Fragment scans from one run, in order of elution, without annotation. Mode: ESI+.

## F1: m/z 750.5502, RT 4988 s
(124.998, 2)
(184.071, 100)
(185.074, 18)
(186.075, 6)
(316.898, 2)
(387.284, 3)
(398.990, 5)
(399.991, 6)
(400.991, 11)

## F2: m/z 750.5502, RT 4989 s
(183.988, 99)
(185.053, 14)
(186.037, 12)
(266.273, 12)
(313.302, 8)
(361.378, 7)
(364.263, 40)
(387.310, 34)
(390.341, 43)
(397.427, 7)
(420.248, 6)
(494.314, 6)
(511.486, 9)
(550.535, 10)
(597.288, 6)
(603.522, 7)
(652.902, 10)
(656.275, 7)
(665.486, 21)
(670.571, 7)
(671.445, 6)
(677.012, 8)
(687.432, 8)
(689.550, 9)
(690.205, 30)
(691.820, 53)
(692.640, 23)
(704.787, 11)
(706.527, 7)
(707.545, 13)
(711.125, 7)
(714.532, 9)
(715.547, 10)
(731.779, 26)
(732.696, 100)
(733.497, 14)

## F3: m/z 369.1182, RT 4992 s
(147.109, 15)
(149.096, 2)
(183.102, 1)
(207.087, 3)
(281.029, 100)
(286.990, 3)
(293.141, 1)
(295.114, 1)
(298.987, 4)
(307.174, 1)
(309.139, 10)
(310.136, 1)
(311.052, 2)
(327.102, 9)
(333.305, 1)
(334.235, 1)
(337.106, 2)
(350.358, 2)
(351.208, 12)
(352.197, 4)

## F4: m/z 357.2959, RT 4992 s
(115.038, 11)
(123.116, 2)
(207.963, 3)
(224.975, 3)
(266.996, 6)
(268.992, 14)
(270.971, 5)
(273.974, 2)
(285.006, 26)
(286.006, 13)
(287.003, 100)
(296.917, 4)
(314.923, 3)
(315.005, 2)
(332.933, 2)
(339.229, 3)
(341.032, 3)

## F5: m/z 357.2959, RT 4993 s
(71.092, 5)
(110.132, 5)
(113.073, 9)
(115.130, 13)
(133.077, 11)
(135.004, 4)
(177.145, 7)
(211.227, 11)
(227.195, 27)
(240.121, 6)
(245.161, 62)
(246.106, 4)
(247.175, 10)
(261.194, 4)
(265.208, 22)
(267.075, 15)
(268.073, 8)
(269.011, 100)
(270.047, 6)
(272.134, 5)
(275.140, 6)
(279.258, 8)
(296.902, 55)
(299.147, 9)
(301.141, 10)
(311.200, 9)
(312.023, 4)
(313.164, 10)
(313.973, 5)
(315.124, 14)
(321.219, 5)
(329.372, 10)
(339.223, 97)
(340.376, 25)
(341.217, 4)
(342.124, 6)

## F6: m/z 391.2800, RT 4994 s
(71.057, 6)
(113.046, 21)
(148.967, 80)
(166.979, 17)
(260.008, 1)
(261.104, 20)
(279.079, 100)
(331.110, 3)
(333.044, 2)
(335.292, 1)
(347.278, 2)
(347.979, 2)
(349.229, 1)
(355.381, 1)
(373.301, 9)
(374.276, 3)

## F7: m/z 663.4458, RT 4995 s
(439.197, 13)
(495.259, 100)
(551.320, 71)
(607.382, 20)
(663.445, 2)

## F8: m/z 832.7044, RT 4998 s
(183.997, 100)
(185.034, 4)
(186.061, 1)
(355.365, 2)
(458.439, 1)
(503.298, 1)
(551.643, 1)
(561.625, 1)
(576.300, 2)
(577.334, 1)
(594.769, 2)
(602.535, 2)
(649.483, 2)
(745.497, 1)
(767.802, 2)
(772.459, 3)
(773.608, 3)
(774.827, 1)
(814.749, 8)
(815.725, 4)

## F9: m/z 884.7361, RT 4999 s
(184.020, 100)
(185.004, 2)
(307.159, 1)
(319.252, 1)
(433.512, 2)
(465.544, 1)
(482.462, 1)
(508.530, 3)
(594.833, 1)
(602.575, 2)
(613.661, 1)
(616.547, 3)
(620.908, 2)
(622.189, 2)
(627.969, 1)
(629.655, 1)
(649.261, 1)
(698.338, 1)
(795.785, 2)
(797.584, 2)
(799.459, 3)
(806.688, 1)
(823.945, 1)
(824.741, 4)
(825.743, 4)
(826.684, 2)
(841.181, 3)
(854.546, 1)
(866.414, 9)
(867.428, 9)
(871.293, 1)
(875.606, 1)

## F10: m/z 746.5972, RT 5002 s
(166.151, 1)
(183.988, 100)
(184.960, 2)
(547.375, 8)
(563.730, 1)
(605.645, 21)
(661.143, 1)
(685.338, 1)
(686.398, 3)
(687.521, 1)
(688.486, 1)
(703.410, 4)
(704.347, 2)
(710.528, 2)
(711.511, 1)
(727.929, 5)
(728.765, 5)
(729.672, 6)

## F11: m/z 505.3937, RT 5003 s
(243.220, 5)
(247.103, 3)
(307.275, 3)
(345.073, 3)
(348.115, 4)
(361.100, 5)
(370.305, 4)
(392.476, 6)
(399.226, 4)
(414.205, 4)
(417.278, 6)
(420.096, 13)
(421.056, 6)
(425.243, 4)
(428.345, 5)
(429.357, 9)
(433.412, 4)
(443.347, 6)
(445.272, 32)
(446.176, 14)
(447.328, 24)
(449.438, 7)
(460.686, 6)
(461.405, 4)
(463.154, 8)
(469.245, 7)
(470.317, 4)
(471.342, 6)
(473.188, 6)
(483.481, 4)
(487.431, 100)
(488.362, 35)
(490.126, 7)
(496.864, 27)
(497.561, 4)
(499.908, 9)

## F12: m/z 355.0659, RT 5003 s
(91.056, 1)
(103.074, 11)
(104.077, 1)
(183.020, 1)
(266.996, 17)
(268.975, 4)
(285.006, 100)
(339.034, 3)
(355.065, 99)

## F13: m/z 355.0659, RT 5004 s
(103.085, 12)
(175.122, 9)
(176.056, 1)
(183.122, 1)
(209.148, 1)
(255.259, 1)
(266.986, 100)
(268.127, 3)
(268.959, 3)
(275.175, 1)
(285.059, 4)
(294.184, 3)
(295.024, 4)
(297.189, 2)
(299.208, 1)
(311.179, 2)
(336.357, 4)
(337.272, 13)
(338.326, 2)
(339.166, 2)

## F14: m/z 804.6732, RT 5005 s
(183.980, 100)
(185.004, 1)
(337.264, 2)
(491.449, 1)
(550.399, 1)
(561.431, 1)
(566.600, 2)
(568.251, 1)
(588.305, 1)
(591.495, 6)
(605.548, 1)
(608.655, 1)
(614.813, 1)
(619.280, 1)
(621.813, 2)
(622.530, 1)
(644.342, 2)
(658.522, 1)
(663.387, 3)
(710.124, 1)
(730.390, 1)
(742.994, 1)
(743.713, 1)
(744.584, 2)
(745.564, 13)
(746.535, 2)
(760.704, 5)
(761.707, 2)
(769.304, 2)
(771.972, 1)
(778.972, 2)
(784.209, 2)
(786.648, 8)
(787.420, 9)
(788.433, 2)

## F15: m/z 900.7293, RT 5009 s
(183.956, 100)
(464.457, 3)
(490.502, 4)
(491.360, 4)
(492.455, 3)
(504.448, 3)
(561.596, 3)
(598.253, 3)
(599.322, 4)
(600.573, 4)
(601.566, 18)
(602.305, 3)
(603.551, 18)
(605.591, 3)
(618.583, 5)
(621.511, 5)
(629.634, 3)
(707.203, 3)
(717.631, 4)
(776.759, 6)
(797.617, 5)
(806.325, 3)
(826.601, 4)
(841.607, 71)
(842.703, 10)
(853.704, 3)
(856.536, 8)
(864.890, 4)
(865.699, 5)
(872.695, 3)
(879.326, 5)
(882.498, 16)
(883.218, 14)
(883.948, 36)
(892.051, 4)
(898.047, 3)

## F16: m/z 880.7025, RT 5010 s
(104.106, 1)
(124.998, 3)
(146.980, 19)
(184.071, 100)
(185.075, 1)
(675.655, 14)
(697.637, 7)
(821.626, 25)
(880.702, 4)

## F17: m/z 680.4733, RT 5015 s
(364.321, 7)
(424.347, 8)
(439.347, 5)
(444.126, 4)
(471.317, 5)
(494.066, 8)
(547.812, 5)
(555.214, 6)
(560.325, 4)
(564.881, 5)
(568.376, 4)
(584.433, 5)
(595.270, 13)
(596.370, 9)
(605.002, 6)
(606.529, 5)
(608.555, 4)
(619.637, 6)
(620.405, 20)
(621.999, 29)
(623.363, 10)
(624.382, 20)
(629.398, 7)
(634.598, 8)
(635.830, 12)
(636.586, 11)
(638.308, 4)
(644.418, 5)
(646.236, 4)
(648.214, 4)
(650.142, 9)
(658.462, 4)
(662.515, 72)
(663.490, 100)
(673.610, 6)
(677.101, 4)

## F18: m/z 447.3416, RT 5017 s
(116.082, 3)
(137.817, 3)
(149.021, 100)
(222.974, 4)
(224.975, 4)
(264.980, 5)
(266.004, 4)
(361.019, 7)

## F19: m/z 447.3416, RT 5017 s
(85.104, 8)
(99.134, 5)
(141.012, 46)
(149.010, 2)
(263.192, 1)
(279.080, 1)
(289.068, 100)
(305.216, 2)
(307.236, 21)
(313.054, 1)
(322.006, 1)
(325.282, 1)
(345.220, 2)
(366.964, 1)
(387.098, 7)
(389.112, 8)
(390.357, 2)
(403.174, 2)
(404.266, 3)
(411.444, 2)
(417.391, 1)
(429.381, 15)
(430.384, 3)
(431.157, 3)
(431.848, 1)

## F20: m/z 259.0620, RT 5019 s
(90.054, 1)
(114.912, 9)
(116.966, 4)
(117.028, 1)
(121.027, 3)
(122.976, 1)
(132.962, 1)
(133.062, 1)
(145.112, 1)
(156.958, 7)
(159.074, 1)
(161.094, 1)
(174.849, 1)
(175.109, 3)
(199.145, 1)
(203.103, 1)
(217.015, 15)
(230.245, 2)
(240.266, 1)
(241.155, 1)
(259.062, 100)

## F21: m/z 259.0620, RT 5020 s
(90.034, 5)
(112.142, 11)
(113.136, 3)
(133.960, 5)
(149.029, 14)
(151.133, 8)
(157.083, 7)
(158.015, 14)
(159.000, 4)
(161.104, 8)
(176.172, 9)
(176.974, 16)
(180.999, 7)
(182.081, 5)
(185.115, 16)
(186.952, 5)
(187.888, 5)
(189.034, 4)
(198.106, 9)
(199.052, 27)
(199.935, 8)
(201.069, 19)
(202.192, 8)
(209.109, 4)
(212.082, 6)
(213.185, 37)
(215.031, 7)
(217.000, 35)
(222.077, 13)
(223.072, 14)
(224.121, 5)
(227.216, 10)
(231.263, 5)
(241.193, 100)
(242.230, 41)
(245.170, 4)

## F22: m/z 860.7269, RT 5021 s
(183.940, 100)
(185.041, 22)
(186.022, 10)
(390.306, 2)
(485.271, 3)
(530.419, 3)
(563.451, 4)
(573.603, 3)
(578.474, 4)
(584.439, 5)
(588.532, 3)
(604.038, 6)
(611.590, 3)
(619.485, 3)
(620.774, 3)
(625.092, 3)
(677.528, 2)
(761.915, 4)
(772.386, 2)
(773.636, 11)
(778.126, 3)
(786.570, 3)
(801.263, 10)
(802.371, 9)
(803.152, 4)
(803.778, 3)
(810.779, 3)
(816.656, 4)
(824.593, 5)
(826.011, 2)
(827.246, 3)
(830.922, 3)
(831.888, 4)
(842.616, 15)
(843.560, 25)
(852.464, 4)

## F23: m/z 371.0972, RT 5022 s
(106.085, 3)
(111.043, 2)
(116.966, 2)
(129.053, 2)
(147.064, 1)
(149.043, 12)
(151.039, 3)
(167.053, 2)
(195.034, 6)
(266.995, 18)
(268.974, 5)
(281.047, 5)
(283.044, 3)
(285.006, 100)
(285.902, 2)
(299.058, 7)
(301.055, 4)
(339.036, 3)
(355.065, 62)

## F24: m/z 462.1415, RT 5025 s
(109.099, 8)
(123.078, 8)
(136.999, 43)
(138.991, 11)
(139.955, 6)
(149.042, 12)
(150.100, 7)
(162.007, 100)
(163.002, 29)
(178.025, 98)
(179.033, 62)
(195.027, 7)
(222.974, 37)
(223.975, 78)
(320.996, 6)
(341.014, 26)
(351.181, 7)
(358.017, 6)
(359.022, 36)
(381.772, 7)
(393.389, 8)
(429.083, 10)
(442.874, 7)
(460.182, 11)

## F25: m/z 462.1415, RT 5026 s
(137.038, 4)
(155.193, 2)
(161.954, 3)
(169.200, 2)
(178.103, 10)
(179.114, 2)
(179.946, 3)
(231.259, 3)
(235.212, 2)
(279.218, 2)
(290.202, 2)
(291.040, 2)
(291.853, 2)
(303.250, 3)
(317.096, 2)
(364.365, 2)
(378.448, 2)
(388.120, 3)
(398.222, 2)
(401.197, 5)
(402.241, 14)
(403.196, 4)
(404.243, 11)
(405.491, 2)
(418.414, 3)
(419.492, 2)
(426.276, 3)
(427.214, 2)
(430.378, 2)
(432.396, 3)
(443.531, 17)
(444.511, 24)
(445.174, 100)
(446.122, 3)
(453.770, 4)
(460.354, 2)

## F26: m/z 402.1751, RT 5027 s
(235.108, 12)
(243.076, 6)
(261.040, 6)
(268.219, 10)
(271.026, 8)
(272.119, 6)
(274.964, 7)
(283.223, 16)
(288.096, 9)
(295.140, 5)
(302.263, 4)
(305.060, 7)
(308.265, 6)
(312.282, 7)
(314.001, 6)
(315.386, 5)
(324.063, 4)
(326.305, 5)
(328.267, 4)
(339.079, 4)
(341.383, 24)
(342.111, 35)
(343.059, 11)
(344.203, 15)
(356.310, 19)
(357.185, 4)
(359.397, 8)
(360.319, 4)
(364.088, 7)
(365.349, 12)
(367.180, 5)
(383.277, 49)
(384.395, 100)
(385.253, 96)
(386.158, 4)
(393.318, 30)

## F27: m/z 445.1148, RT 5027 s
(109.100, 4)
(123.040, 3)
(133.085, 4)
(138.972, 3)
(141.026, 3)
(147.060, 3)
(149.043, 48)
(167.054, 8)
(181.081, 6)
(195.097, 8)
(201.995, 3)
(204.781, 4)
(222.972, 7)
(223.062, 5)
(225.040, 12)
(253.137, 5)
(292.922, 5)
(311.291, 5)
(312.163, 3)
(324.979, 5)
(328.973, 3)
(335.665, 3)
(341.013, 73)
(343.709, 3)
(359.023, 100)
(371.206, 6)
(391.787, 4)
(438.831, 3)

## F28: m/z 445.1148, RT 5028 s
(154.080, 2)
(167.096, 2)
(177.148, 2)
(181.047, 2)
(195.108, 2)
(221.069, 3)
(253.172, 3)
(263.228, 2)
(269.291, 2)
(297.127, 2)
(311.267, 4)
(312.923, 3)
(321.221, 1)
(323.135, 1)
(325.340, 2)
(339.408, 2)
(341.142, 4)
(342.233, 4)
(347.041, 2)
(358.999, 2)
(360.014, 2)
(361.370, 1)
(371.042, 3)
(385.208, 7)
(387.258, 8)
(402.671, 6)
(409.125, 2)
(410.183, 3)
(413.155, 3)
(415.863, 2)
(416.954, 2)
(426.816, 9)
(427.453, 18)
(429.045, 100)
(430.246, 2)
(435.998, 2)

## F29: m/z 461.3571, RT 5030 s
(141.140, 25)
(155.172, 14)
(178.981, 6)
(279.282, 6)
(289.162, 14)
(303.303, 22)
(307.369, 18)
(311.360, 16)
(321.276, 21)
(329.164, 9)
(344.183, 10)
(345.149, 9)
(350.282, 7)
(356.947, 9)
(361.042, 8)
(365.002, 5)
(369.140, 6)
(373.395, 9)
(375.256, 7)
(377.308, 8)
(379.069, 8)
(397.295, 9)
(401.192, 63)
(402.181, 15)
(403.165, 63)
(404.336, 15)
(413.201, 7)
(416.390, 5)
(417.100, 25)
(418.209, 7)
(419.203, 24)
(434.738, 9)
(443.349, 100)
(444.361, 44)
(452.527, 34)
(459.241, 6)

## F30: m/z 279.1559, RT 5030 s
(95.084, 35)
(107.084, 11)
(109.100, 26)
(116.966, 10)
(121.099, 18)
(123.079, 12)
(123.090, 10)
(123.115, 17)
(125.067, 8)
(135.078, 12)
(135.116, 11)
(137.094, 11)
(149.021, 100)
(149.130, 9)
(151.109, 9)
(161.130, 16)
(163.147, 12)
(173.131, 12)
(182.989, 18)
(201.044, 25)
(205.971, 32)
(206.970, 20)
(207.972, 18)
(218.905, 25)
(219.037, 62)
(221.004, 16)
(221.111, 11)
(222.972, 23)
(223.974, 8)
(235.999, 21)
(236.999, 21)
(237.046, 9)
(243.206, 11)
(261.134, 15)
(261.162, 23)
(261.215, 21)

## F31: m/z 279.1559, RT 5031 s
(81.073, 2)
(92.859, 4)
(95.065, 5)
(117.042, 6)
(122.081, 5)
(123.111, 3)
(131.079, 7)
(133.060, 5)
(147.088, 7)
(149.124, 15)
(151.117, 6)
(153.168, 7)
(154.963, 5)
(165.207, 2)
(167.049, 11)
(173.219, 8)
(179.167, 3)
(181.136, 14)
(191.235, 7)
(194.971, 8)
(197.085, 3)
(205.045, 65)
(206.991, 5)
(215.112, 7)
(219.088, 54)
(221.143, 17)
(223.212, 7)
(233.153, 6)
(234.889, 3)
(236.268, 4)
(243.301, 8)
(250.907, 2)
(261.155, 100)
(262.230, 30)
(263.938, 3)
(269.057, 3)

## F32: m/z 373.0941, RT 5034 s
(95.084, 1)
(105.882, 1)
(109.100, 1)
(111.042, 4)
(116.966, 2)
(149.044, 2)
(151.039, 2)
(169.083, 1)
(184.060, 1)
(187.094, 3)
(187.862, 2)
(189.880, 1)
(199.009, 1)
(206.958, 1)
(207.962, 1)
(228.898, 5)
(250.213, 1)
(256.946, 23)
(268.992, 5)
(273.972, 100)
(274.957, 15)
(283.045, 2)
(283.260, 1)
(285.005, 6)
(286.007, 4)
(287.003, 25)
(291.984, 3)
(297.972, 17)
(301.055, 2)
(314.998, 29)
(319.932, 2)
(355.231, 1)
(357.062, 5)

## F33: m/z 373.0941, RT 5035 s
(187.102, 7)
(243.183, 1)
(261.115, 2)
(262.926, 1)
(274.760, 2)
(277.238, 1)
(285.009, 6)
(290.996, 2)
(299.286, 3)
(303.370, 2)
(311.756, 1)
(313.203, 4)
(314.257, 4)
(314.997, 100)
(327.325, 1)
(328.172, 1)
(330.263, 2)
(331.243, 1)
(332.105, 1)
(355.205, 15)
(356.236, 6)
(357.089, 78)
(364.445, 1)

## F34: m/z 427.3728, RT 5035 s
(95.084, 4)
(96.087, 3)
(101.058, 49)
(111.043, 100)
(111.115, 3)
(123.041, 2)
(129.053, 62)
(139.111, 4)
(147.063, 8)
(185.115, 9)
(197.076, 3)
(201.839, 2)
(203.125, 7)
(205.961, 4)
(225.079, 2)
(234.110, 7)
(269.206, 7)
(295.151, 4)
(300.950, 6)
(308.920, 4)
(312.919, 5)
(342.084, 2)
(355.682, 3)
(392.190, 3)
(409.343, 3)

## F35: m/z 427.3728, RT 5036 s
(111.061, 3)
(128.949, 14)
(141.119, 3)
(185.086, 5)
(203.115, 2)
(255.152, 2)
(269.256, 100)
(287.175, 33)
(297.312, 2)
(315.246, 11)
(326.999, 2)
(353.102, 2)
(367.080, 10)
(368.038, 3)
(369.101, 4)
(381.379, 3)
(384.166, 1)
(385.170, 3)
(386.040, 2)
(391.277, 2)
(392.265, 1)
(409.277, 15)
(410.168, 9)
(418.740, 2)

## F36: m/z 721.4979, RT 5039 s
(184.003, 100)
(185.026, 20)
(283.157, 3)
(345.161, 3)
(358.043, 3)
(436.992, 3)
(475.390, 3)
(478.548, 3)
(482.544, 4)
(483.392, 3)
(520.532, 4)
(531.098, 3)
(533.437, 6)
(534.464, 4)
(559.697, 4)
(581.465, 4)
(589.036, 3)
(595.423, 4)
(601.791, 3)
(620.816, 3)
(636.276, 4)
(640.393, 3)
(658.096, 3)
(661.330, 33)
(663.218, 17)
(664.944, 9)
(675.678, 4)
(677.341, 11)
(679.517, 6)
(685.190, 6)
(689.402, 3)
(699.198, 7)
(703.037, 18)
(703.703, 18)
(704.523, 8)
(712.522, 4)

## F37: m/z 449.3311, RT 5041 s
(142.158, 9)
(179.060, 12)
(193.028, 6)
(207.198, 5)
(211.105, 9)
(235.276, 6)
(289.228, 19)
(290.201, 11)
(291.114, 17)
(309.266, 7)
(313.082, 8)
(319.100, 7)
(323.284, 5)
(347.217, 10)
(349.077, 5)
(353.155, 10)
(354.097, 5)
(366.394, 6)
(367.295, 6)
(373.361, 5)
(387.319, 8)
(389.212, 74)
(390.030, 5)
(391.080, 64)
(392.017, 6)
(393.405, 7)
(403.349, 11)
(405.328, 14)
(405.956, 19)
(407.083, 38)
(413.324, 10)
(414.353, 5)
(417.282, 14)
(431.375, 100)
(432.302, 43)
(433.106, 47)

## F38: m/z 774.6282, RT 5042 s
(183.997, 100)
(184.920, 3)
(274.333, 2)
(356.186, 2)
(386.212, 2)
(395.237, 1)
(414.321, 2)
(491.127, 3)
(532.634, 1)
(546.686, 3)
(561.183, 1)
(562.700, 2)
(573.549, 2)
(574.523, 1)
(593.118, 1)
(604.232, 2)
(633.694, 5)
(641.806, 1)
(642.729, 1)
(668.669, 2)
(669.463, 2)
(677.848, 2)
(686.890, 1)
(711.313, 2)
(713.413, 2)
(714.725, 2)
(715.565, 2)
(716.867, 6)
(717.535, 3)
(730.845, 2)
(731.705, 5)
(740.005, 2)
(743.941, 2)
(756.671, 11)
(757.656, 6)
(772.785, 2)

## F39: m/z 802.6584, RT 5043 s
(183.983, 100)
(185.029, 5)
(406.184, 1)
(438.460, 3)
(475.336, 2)
(485.490, 2)
(510.440, 3)
(515.263, 1)
(518.419, 3)
(545.386, 1)
(549.506, 2)
(556.625, 2)
(564.466, 1)
(575.044, 3)
(608.755, 1)
(661.574, 1)
(675.592, 2)
(701.665, 1)
(717.583, 3)
(722.430, 3)
(729.434, 2)
(742.428, 3)
(743.608, 9)
(759.527, 9)
(766.606, 2)
(767.599, 2)
(768.308, 2)
(770.344, 3)
(778.426, 2)
(784.659, 9)
(785.520, 3)
(786.942, 2)
(794.018, 4)

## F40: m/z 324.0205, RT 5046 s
(179.221, 1)
(180.049, 1)
(212.183, 1)
(222.098, 1)
(239.000, 1)
(261.277, 1)
(264.010, 100)
(264.998, 42)
(266.249, 2)
(268.208, 1)
(279.214, 2)
(287.339, 2)
(288.201, 2)
(289.280, 2)
(296.178, 1)
(305.286, 7)
(306.184, 16)
(307.138, 7)
(309.212, 1)
(314.201, 2)

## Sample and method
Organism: Homo sapiens
Acquired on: LTQ Orbitrap Velos
Strain: Calu-3
Extract: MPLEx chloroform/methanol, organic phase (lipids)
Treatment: pandemic H1N1 influenza virus (Cal04)
Method: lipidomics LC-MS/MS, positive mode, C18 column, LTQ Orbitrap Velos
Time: 7 h
Material: cultured lung cells, lipid extract
Title: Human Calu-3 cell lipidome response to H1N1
